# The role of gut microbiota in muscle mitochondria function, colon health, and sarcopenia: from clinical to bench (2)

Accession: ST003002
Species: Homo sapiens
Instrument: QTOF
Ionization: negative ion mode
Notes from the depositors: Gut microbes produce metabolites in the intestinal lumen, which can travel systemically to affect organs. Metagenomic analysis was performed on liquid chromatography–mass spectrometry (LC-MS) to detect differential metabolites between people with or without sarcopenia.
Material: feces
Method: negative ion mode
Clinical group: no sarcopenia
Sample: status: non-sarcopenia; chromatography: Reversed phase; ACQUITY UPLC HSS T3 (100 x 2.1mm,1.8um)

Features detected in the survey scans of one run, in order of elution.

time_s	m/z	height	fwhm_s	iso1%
214	216.909	3.4e2	5	-
214	321.905	6.3e2	7	-
214	415.186	4.3e2	2	-
215	285.171	6.0e2	3	-
216	169.050	8.8e2	2	-
216	269.951	7.7e2	27	-
216	280.235	3.9e2	7	-
217	282.098	5.6e2	5	-
217	89.007	3.3e2	17	-
217	194.956	3.2e2	5	-
217	121.029	4.7e2	8	-
217	181.938	3.5e2	13	-
218	361.137	3.3e2	2	-
218	217.108	6.6e2	3	-
218	955.968	3.8e2	79	-
219	598.355	4.9e2	2	-
219	119.037	5.0e2	27	-
219	331.119	3.7e2	3	-
219	255.125	3.2e2	4	-
220	223.014	7.4e2	3	-
220	307.930	7.0e2	3	-
220	285.004	6.7e2	2	-
220	455.982	6.5e2	2	-
220	349.940	6.1e2	4	-
220	385.907	6.0e2	3	-
220	309.927	4.6e2	3	-
220	351.938	3.9e2	2	-
220	393.130	3.3e2	3	-
220	247.058	9.9e2	3	-
220	250.033	6.6e2	3	-
220	330.134	6.0e2	3	-
220	387.905	5.1e2	2	-
220	93.035	5.1e2	3	-
220	323.044	4.4e2	2	-
220	329.102	3.4e2	2	-
220	352.915	3.1e2	2	-
221	323.902	5.7e2	19	-
221	471.259	5.6e2	4	-
221	92.929	3.0e2	7	-
222	227.129	7.1e2	3	-
